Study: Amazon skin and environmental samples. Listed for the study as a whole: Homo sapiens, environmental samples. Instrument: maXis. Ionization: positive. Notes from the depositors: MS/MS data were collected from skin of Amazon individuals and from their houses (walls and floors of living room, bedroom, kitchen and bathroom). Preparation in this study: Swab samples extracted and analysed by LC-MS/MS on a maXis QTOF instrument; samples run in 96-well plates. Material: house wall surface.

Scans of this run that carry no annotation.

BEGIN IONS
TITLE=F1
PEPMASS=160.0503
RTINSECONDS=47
160.051 999
141.091 180
131.037 129
142.091 129
97.969 125
141.961 125
141.055 118
87.082 114
99.081 113
95.089 102
123.081 100
138.056 98
98.096 93
135.941 85
END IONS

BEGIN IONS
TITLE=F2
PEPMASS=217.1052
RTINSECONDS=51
217.104 999
199.053 187
200.095 175
151.144 155
201.058 150
183.105 148
187.077 148
160.040 145
159.069 141
171.092 141
170.025 131
196.072 128
172.959 123
162.966 121
END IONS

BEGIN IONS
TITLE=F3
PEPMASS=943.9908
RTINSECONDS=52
943.985 999
596.436 425
125.096 389
351.130 389
725.655 389
354.075 383
592.476 377
648.105 335
495.059 311
183.099 299
274.093 299
301.058 299
363.004 293
403.022 293
END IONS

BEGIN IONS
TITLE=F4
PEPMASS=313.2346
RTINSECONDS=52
313.235 999
183.099 371
297.162 275
97.991 261
260.173 261
202.858 244
179.091 240
167.108 233
178.988 216
135.122 213
184.152 209
223.035 209
262.078 209
227.088 206
END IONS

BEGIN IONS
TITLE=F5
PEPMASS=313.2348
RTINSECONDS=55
313.234 999
183.096 162
213.110 121
173.114 118
151.107 110
197.081 102
105.031 97
109.100 97
85.064 94
93.074 92
211.167 92
267.991 92
130.074 91
153.091 91
END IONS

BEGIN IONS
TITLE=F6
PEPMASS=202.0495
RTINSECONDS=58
202.049 999
156.136 129
105.070 119
174.093 99
99.010 97
183.101 97
142.058 95
179.070 95
82.015 92
151.075 89
187.069 88
101.060 86
142.098 86
192.936 86
END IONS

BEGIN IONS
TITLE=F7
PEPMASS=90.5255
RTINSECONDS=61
79.015 999
88.527 619
88.021 550
END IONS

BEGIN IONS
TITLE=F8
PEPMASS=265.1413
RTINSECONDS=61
265.144 999
213.066 462
107.074 439
111.077 433
184.095 427
151.078 404
171.116 393
99.047 375
224.025 375
97.098 370
99.081 364
241.069 358
94.068 352
219.048 352
END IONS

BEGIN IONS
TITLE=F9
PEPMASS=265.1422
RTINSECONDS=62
265.140 999
97.104 407
249.148 407
245.042 396
230.100 391
119.088 369
187.118 342
247.135 337
124.108 331
183.918 331
163.116 326
171.116 326
173.095 326
179.997 320
END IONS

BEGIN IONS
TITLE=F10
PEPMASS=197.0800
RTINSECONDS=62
197.079 999
164.044 515
156.967 502
158.020 466
179.099 394
164.977 351
181.084 351
121.123 345
151.051 345
110.094 333
133.099 333
157.069 333
98.952 327
155.977 327
END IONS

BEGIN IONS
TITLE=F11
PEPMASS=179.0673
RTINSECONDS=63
179.070 999
164.992 711
143.105 634
162.089 624
101.985 567
120.030 557
125.094 547
156.034 528
97.065 509
161.081 509
142.091 471
128.986 451
150.061 442
119.084 375
END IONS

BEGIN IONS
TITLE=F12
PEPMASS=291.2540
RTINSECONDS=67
151.096 999
139.038 918
133.084 864
89.059 792
219.039 639
160.051 621
197.059 612
141.088 603
97.067 576
161.058 576
183.094 576
198.143 576
187.029 558
192.074 540
END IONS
